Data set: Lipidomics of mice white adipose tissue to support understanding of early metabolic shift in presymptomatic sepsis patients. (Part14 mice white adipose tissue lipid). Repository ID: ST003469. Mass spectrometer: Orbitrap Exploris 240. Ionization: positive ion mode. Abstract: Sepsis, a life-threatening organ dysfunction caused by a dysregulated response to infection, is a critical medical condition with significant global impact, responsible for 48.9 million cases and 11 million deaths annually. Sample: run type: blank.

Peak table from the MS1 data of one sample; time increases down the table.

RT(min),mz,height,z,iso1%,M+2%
15.07,1336.413,1.9e5,1,129,-
15.07,636.479,8.8e4,-,-,-
15.07,1042.770,7.3e4,-,-,-
15.07,892.298,7.2e4,-,-,-
15.08,424.897,8.9e4,-,-,-
15.08,836.217,6.4e4,-,-,-
15.08,661.494,6.0e4,-,-,-
15.08,357.927,5.9e4,-,-,-
15.08,534.283,5.5e4,-,-,-
15.08,281.051,5.5e4,-,-,-
15.08,733.706,5.3e4,-,-,-
15.09,920.311,1.6e5,1,92,101
15.09,701.193,1.1e5,-,-,-
15.09,643.151,8.3e4,-,-,-
15.09,333.300,8.0e4,-,-,-
15.09,659.481,7.5e4,-,-,-
15.09,615.455,7.0e4,-,-,-
15.09,762.180,6.0e4,-,-,-
15.09,909.555,5.5e4,-,-,-
15.09,305.303,5.4e4,-,-,-
15.09,981.597,5.1e4,-,-,-
15.10,811.601,9.3e4,-,-,-
15.10,666.001,8.4e4,-,-,-
15.10,688.520,7.3e4,-,-,-
15.10,681.846,6.9e4,-,-,-
15.10,569.433,6.4e4,-,-,-
15.10,609.381,6.0e4,-,-,-
15.10,787.076,6.0e4,-,-,-
15.11,956.210,8.1e4,-,-,-
15.11,291.253,5.1e4,-,-,-
15.11,573.441,5.0e4,-,-,-
15.14,745.548,9.8e4,-,-,-
15.14,772.567,9.8e4,-,-,-
15.14,749.549,8.6e4,-,-,-
15.14,721.207,7.7e4,-,-,-
15.14,631.894,6.1e4,-,-,-
15.14,638.691,6.0e4,-,-,-
15.14,251.185,5.7e4,-,-,-
15.14,898.670,5.4e4,-,-,-
15.14,498.364,5.3e4,-,-,-
15.15,726.697,8.2e4,-,-,-
15.15,565.855,7.7e4,-,-,-
15.15,617.466,7.6e4,-,-,-
15.15,436.400,6.1e4,-,-,-
15.15,224.956,5.8e4,-,-,-
15.16,1095.324,1.7e5,-,-,-
15.16,1101.317,8.6e4,-,-,-
15.16,927.270,6.3e4,-,-,-
15.16,1013.749,6.1e4,-,-,-
15.16,672.526,5.9e4,-,-,-
15.16,523.205,5.8e4,-,-,-
15.16,287.200,5.2e4,-,-,-
15.16,703.507,5.0e4,-,-,-
15.17,835.615,1.0e5,-,-,-
15.17,735.538,7.6e4,-,-,-
15.17,1082.314,7.5e4,-,-,-
15.17,281.051,7.0e4,-,-,-
15.17,653.408,6.3e4,-,-,-
15.17,856.635,5.7e4,-,-,-
15.17,300.202,5.6e4,-,-,-
15.17,710.520,5.4e4,-,-,-
15.18,953.040,8.7e4,-,-,-
15.18,767.064,7.0e4,-,-,-
15.18,584.438,6.8e4,-,-,-
15.18,1073.305,6.2e4,-,-,-
15.19,981.597,6.6e4,-,-,-
15.19,1421.171,5.8e4,-,-,-
15.19,789.482,5.7e4,-,-,-
15.19,529.414,5.3e4,-,-,-
15.19,953.581,5.2e4,-,-,-
15.20,941.777,1.3e5,1,59,-
15.20,856.305,1.1e5,-,-,-
15.20,992.883,1.1e5,1,52,-
15.20,701.861,7.8e4,-,-,-
15.20,554.426,7.5e4,-,-,-
15.20,447.118,7.4e4,-,-,-
15.20,782.580,7.4e4,-,-,-
15.20,477.302,7.1e4,-,-,-
15.20,636.980,6.9e4,-,-,-
15.20,757.889,6.3e4,-,-,-
15.20,876.638,5.9e4,-,-,-
15.20,369.429,5.6e4,-,-,-
15.21,936.822,1.5e5,1,64,-
15.21,733.549,1.1e5,-,-,-
15.21,681.845,9.4e4,-,-,-
15.21,798.594,8.0e4,3,87,-
15.21,568.348,6.9e4,-,-,-
15.21,908.792,6.9e4,-,-,-
15.21,604.456,6.4e4,-,-,-
15.21,933.694,5.9e4,-,-,-
15.21,413.266,5.8e4,-,-,-
15.22,607.458,7.1e4,-,-,-
15.22,363.311,6.8e4,-,-,-
15.22,674.504,6.5e4,-,-,-
15.22,834.616,6.3e4,-,-,-
15.22,687.507,6.0e4,-,-,-
15.22,1084.657,5.2e4,-,-,-
15.23,834.222,9.2e4,-,-,-
15.23,780.233,7.0e4,-,-,-
15.23,964.854,6.0e4,1,64,-
15.23,666.682,5.8e4,-,-,-
15.23,865.530,5.7e4,-,-,-
15.23,893.299,5.6e4,-,-,-
15.24,830.607,1.1e5,-,-,-
15.24,803.589,8.5e4,-,-,-
15.24,806.593,7.6e4,-,-,-
15.24,818.593,6.8e4,-,-,-
15.24,991.735,6.3e4,-,-,-
15.24,820.277,6.3e4,-,-,-
15.24,913.747,6.1e4,-,-,-
15.24,779.579,6.0e4,-,-,-
15.24,584.358,5.3e4,-,-,-
15.26,573.359,6.9e4,-,-,-
15.26,927.689,6.3e4,-,-,-
15.26,909.556,6.1e4,-,-,-
15.26,242.925,5.8e4,-,-,-
15.27,379.014,5.9e4,-,-,-
15.27,523.205,5.3e4,-,-,-
15.28,830.420,1.6e5,1,44,-
15.28,1410.430,1.5e5,1,119,-
15.28,972.772,1.1e5,1,61,-
15.28,908.255,6.3e4,-,-,-
15.28,1468.492,5.7e4,-,-,-
15.28,631.393,5.1e4,-,-,-
15.28,849.628,5.0e4,-,-,-
15.29,672.490,6.2e4,-,-,-
15.29,236.168,5.9e4,-,-,-
15.29,797.929,5.6e4,-,-,-
15.29,833.241,5.0e4,-,-,-
15.30,977.725,7.0e4,-,-,-
15.30,791.588,6.9e4,-,-,-
15.30,710.703,5.1e4,-,-,-
15.31,768.708,1.8e5,1,51,-
15.31,717.600,1.7e5,1,47,-
15.31,754.691,9.3e4,-,-,-
15.31,733.576,8.4e4,-,-,-
15.31,1043.273,6.6e4,-,-,-
15.32,701.861,7.1e4,-,-,-
15.32,628.463,5.3e4,-,-,-
15.32,241.204,5.2e4,-,-,-
15.33,759.900,6.8e4,-,-,-
15.33,686.203,5.4e4,-,-,-
15.34,836.622,7.4e4,-,-,-
15.34,784.574,6.6e4,-,-,-
15.34,740.713,6.3e4,-,-,-
15.35,762.559,6.4e4,-,-,-
15.37,995.332,1.6e5,1,82,60
15.37,994.329,1.3e5,-,-,-
15.37,856.637,7.5e4,-,-,-
15.37,894.664,6.5e4,-,-,-
15.37,686.505,6.1e4,-,-,-
15.38,898.668,5.8e4,-,-,-
15.39,743.546,7.2e4,-,-,-
15.39,643.151,6.6e4,-,-,-
15.39,906.259,5.8e4,-,-,-
15.40,777.576,6.3e4,-,-,-
15.40,914.676,6.1e4,-,-,-
15.40,334.915,5.1e4,-,-,-
15.41,1156.333,7.4e4,1,100,-
15.41,569.433,6.8e4,-,-,-
15.41,792.574,6.3e4,-,-,-
15.41,762.181,5.9e4,-,-,-
15.41,865.528,5.7e4,-,-,-
15.41,799.586,5.5e4,-,-,-
15.41,818.593,5.1e4,-,-,-
15.42,701.193,8.2e4,-,-,-
15.42,909.555,5.6e4,-,-,-
15.42,617.549,5.6e4,-,-,-
15.42,549.918,5.3e4,-,-,-
15.42,895.000,5.2e4,-,-,-
15.43,842.708,6.7e4,1,72,-
15.43,637.469,6.4e4,-,-,-
15.43,820.602,5.8e4,-,-,-
15.43,425.365,5.4e4,-,-,-
15.45,665.499,9.8e4,-,-,-
15.45,832.608,6.7e4,-,-,-
15.45,770.566,5.5e4,-,-,-
15.45,1042.769,5.4e4,-,-,-
15.45,836.621,5.1e4,-,-,-
15.46,680.692,1.1e5,1,43,-
15.46,1484.448,7.7e4,1,138,-
15.46,836.218,5.6e4,-,-,-
15.46,281.052,5.4e4,-,-,-
15.46,953.581,5.2e4,-,-,-
15.49,797.928,7.3e4,-,-,-
15.49,672.491,6.1e4,-,-,-
15.49,833.607,5.7e4,-,-,-
15.49,578.437,5.3e4,-,-,-
15.49,623.803,5.3e4,-,-,-
15.49,788.681,5.2e4,-,-,-
15.50,724.718,1.4e5,1,51,-
15.50,775.564,6.5e4,-,-,-
15.50,746.700,5.7e4,-,-,-
15.50,869.647,5.2e4,-,-,-
15.52,477.302,5.9e4,-,-,-
15.53,1013.750,6.2e4,-,-,-
15.56,916.265,9.9e4,2,103,-
15.56,856.724,6.5e4,-,-,-
15.56,593.443,5.4e4,-,-,-
15.56,1000.288,5.1e4,-,-,-
15.57,830.609,7.2e4,-,-,-
15.57,794.581,5.0e4,-,-,-
15.60,628.464,6.2e4,-,-,-
15.61,934.881,2.0e5,1,74,26
15.61,1068.350,1.2e5,-,-,-
15.61,746.560,7.5e4,-,-,-
15.62,1069.350,1.4e5,1,105,52
15.62,753.558,9.9e4,-,-,-
15.62,985.729,8.0e4,-,-,-
15.62,672.526,6.0e4,-,-,-
15.62,277.910,5.2e4,-,-,-
15.63,686.204,6.4e4,-,-,-
15.63,687.507,6.3e4,-,-,-
15.63,796.583,5.3e4,-,-,-
15.63,224.063,5.1e4,-,-,-
15.64,815.598,8.6e4,-,-,-
15.64,469.296,6.6e4,-,-,-
15.64,920.558,6.2e4,-,-,-
15.64,661.495,5.8e4,-,-,-
15.64,643.151,5.7e4,-,-,-
15.64,584.438,5.1e4,-,-,-
15.65,777.576,9.1e4,-,-,-
15.65,615.455,7.4e4,-,-,-
15.65,1232.356,6.3e4,-,-,-
15.65,357.147,5.9e4,-,-,-
15.65,894.999,5.9e4,-,-,-
15.65,694.708,5.8e4,-,-,-
15.65,485.388,5.8e4,-,-,-
15.65,1042.769,5.2e4,-,-,-
15.65,534.283,5.0e4,-,-,-
15.66,870.740,9.1e4,-,-,-
15.66,875.985,6.8e4,-,-,-
15.66,933.694,5.6e4,-,-,-
15.66,559.425,5.5e4,-,-,-
15.66,601.472,5.4e4,-,-,-
15.67,765.059,5.6e4,-,-,-
15.67,652.412,5.6e4,-,-,-
15.67,595.372,5.4e4,-,-,-
15.67,820.601,5.4e4,-,-,-
15.67,956.710,5.2e4,-,-,-
15.67,464.431,5.1e4,-,-,-
15.67,1041.634,5.0e4,-,-,-
15.68,745.628,1.7e5,1,67,-
15.68,782.723,9.2e4,-,-,-
15.68,738.734,7.0e4,-,-,-
15.68,840.625,6.2e4,-,-,-
15.68,811.604,6.2e4,-,-,-
15.70,759.900,7.5e4,-,-,-
15.70,607.960,5.9e4,-,-,-
15.70,565.855,5.8e4,-,-,-
15.71,796.740,1.9e5,1,51,-
15.71,772.567,8.4e4,-,-,-
15.71,761.607,7.8e4,-,-,-
15.71,1043.770,6.3e4,-,-,-
15.71,875.697,5.9e4,-,-,-
15.71,841.617,5.5e4,-,-,-
15.71,836.622,5.3e4,-,-,-
15.72,952.773,1.3e5,2,94,-
15.72,477.302,6.5e4,-,-,-
15.72,604.456,5.1e4,-,-,-
15.73,892.880,6.8e4,-,-,-
15.73,803.590,6.7e4,-,-,-
15.74,796.583,7.9e4,-,-,-
15.74,573.359,6.6e4,-,-,-
15.74,786.577,5.9e4,-,-,-
15.74,876.641,5.8e4,-,-,-
15.74,847.618,5.7e4,-,-,-
15.76,817.945,5.8e4,-,-,-
15.76,771.649,5.0e4,-,-,-
15.76,549.507,5.0e4,-,-,-
15.77,866.779,7.9e4,1,61,-
15.77,766.692,7.7e4,-,-,-
15.77,779.579,6.7e4,-,-,-
15.78,871.739,1.2e5,-,-,-
15.78,768.706,6.5e4,-,-,-
15.79,521.829,5.3e4,-,-,-
15.79,529.414,5.3e4,-,-,-
15.79,613.164,5.0e4,-,-,-
15.81,846.838,6.1e4,-,-,-
15.81,906.260,5.4e4,-,-,-
15.82,919.928,7.5e4,1,62,-
15.82,914.348,6.2e4,-,-,-
15.82,926.802,6.1e4,-,-,-
15.82,894.663,5.3e4,-,-,-
15.83,1142.368,1.1e5,1,112,100
15.83,792.707,1.0e5,-,-,-
15.83,746.560,5.4e4,-,-,-
15.83,914.675,5.0e4,-,-,-
15.84,687.506,6.3e4,-,-,-
15.84,549.918,5.5e4,-,-,-
15.84,898.667,5.0e4,-,-,-
15.85,1317.379,1.9e5,-,-,-
15.85,708.723,1.1e5,1,54,-
15.85,817.943,9.8e4,-,-,-
15.85,749.548,9.6e4,-,-,-
15.85,835.223,8.8e4,-,-,-
15.85,1014.251,7.9e4,-,-,-
15.85,927.688,7.5e4,-,-,-
15.86,752.750,1.4e5,1,60,-
15.86,989.782,1.1e5,2,152,-
15.86,731.536,8.7e4,-,-,-
15.86,848.628,8.0e4,-,-,-
15.86,491.309,7.9e4,-,-,-
15.86,884.754,6.8e4,-,-,-
15.86,869.647,6.6e4,-,-,-
15.86,653.408,5.7e4,-,-,-
15.86,617.384,5.6e4,-,-,-
15.86,406.389,5.4e4,-,-,-
15.87,754.692,1.6e5,-,-,-
15.87,956.210,1.0e5,-,-,-
15.87,761.467,1.0e5,-,-,-
15.87,985.232,9.8e4,-,-,-
15.87,759.648,9.6e4,-,-,-
15.87,788.578,9.5e4,-,-,-
15.87,791.588,9.0e4,-,-,-
15.87,911.665,8.3e4,-,-,-
15.87,691.506,8.1e4,-,-,-
15.87,631.393,7.7e4,-,-,-
15.87,631.194,7.5e4,-,-,-
15.87,537.535,6.8e4,-,-,-
15.87,636.981,6.6e4,-,-,-
15.87,659.514,5.5e4,-,-,-
15.88,811.603,1.2e5,-,-,-
15.88,513.322,1.1e5,-,-,-
15.88,659.481,1.1e5,-,-,-
15.88,701.859,1.0e5,-,-,-
15.88,609.381,9.7e4,-,-,-
15.88,714.643,7.5e4,-,-,-
15.88,652.411,7.4e4,-,-,-
15.88,298.083,7.2e4,-,-,-
15.88,661.495,6.7e4,-,-,-
15.88,624.138,6.3e4,-,-,-
15.88,736.500,6.2e4,-,-,-
15.88,672.526,5.7e4,-,-,-
15.89,726.643,1.6e5,-,-,-
15.89,832.608,1.4e5,-,-,-
15.89,643.151,1.3e5,-,-,-
15.89,784.722,1.2e5,-,-,-
15.89,803.588,1.2e5,-,-,-
15.89,736.039,1.1e5,-,-,-
15.89,830.612,1.1e5,-,-,-
15.89,759.901,1.1e5,-,-,-
15.89,789.578,9.8e4,-,-,-
15.89,748.543,9.5e4,-,-,-
15.89,817.276,9.0e4,-,-,-
15.89,849.628,8.6e4,-,-,-
15.89,521.828,7.7e4,-,-,-
15.89,607.458,7.5e4,-,-,-
15.89,774.732,7.2e4,-,-,-
15.89,744.548,6.4e4,-,-,-
15.89,891.649,5.7e4,-,-,-
15.90,203.086,2.1e5,-,-,-
15.90,1388.177,1.7e5,1,75,55
15.90,755.696,1.6e5,-,-,-
15.90,727.641,1.4e5,-,-,-
15.90,896.770,1.2e5,1,80,-
15.90,332.331,1.2e5,-,-,-
15.90,535.335,1.1e5,-,-,-
15.90,612.374,7.9e4,-,-,-
15.90,281.905,7.9e4,-,-,-
15.90,964.710,7.6e4,-,-,-
15.90,465.129,7.2e4,-,-,-
15.90,819.728,7.0e4,-,-,-
15.90,730.704,7.0e4,-,-,-
15.90,537.148,6.6e4,-,-,-
15.90,534.283,6.2e4,-,-,-
15.90,732.447,5.8e4,-,-,-
15.90,294.939,5.7e4,-,-,-
15.92,770.707,1.7e5,-,-,-
15.92,644.495,1.1e5,-,-,-
15.92,837.292,8.5e4,-,-,-
15.92,309.227,8.2e4,-,-,-
15.92,587.868,8.1e4,-,-,-
15.92,818.723,7.8e4,-,-,-
15.92,1042.769,7.3e4,-,-,-
15.92,686.505,6.9e4,-,-,-
15.92,624.471,6.8e4,-,-,-
15.92,256.300,6.1e4,-,-,-
15.92,557.445,5.6e4,-,-,-
15.93,817.609,1.4e5,-,-,-
15.93,748.539,1.1e5,-,-,-
15.93,962.910,8.7e4,-,-,-
15.93,898.168,8.3e4,-,-,-
15.93,782.581,8.2e4,-,-,-
15.93,1024.621,6.6e4,-,-,-
15.93,910.662,6.1e4,-,-,-
15.93,388.410,6.0e4,-,-,-
15.93,769.563,5.6e4,-,-,-
15.93,906.259,5.6e4,-,-,-
15.94,780.708,9.9e4,-,-,-
15.94,220.039,9.4e4,-,-,-
15.94,780.232,6.7e4,-,-,-
15.94,571.430,6.4e4,-,-,-
15.94,909.555,6.4e4,-,-,-
15.94,218.920,5.3e4,-,-,-
15.95,565.855,7.7e4,-,-,-
15.95,767.562,7.4e4,-,-,-
15.95,665.460,7.3e4,-,-,-
15.95,439.382,6.6e4,-,-,-
15.95,914.679,6.5e4,-,-,-
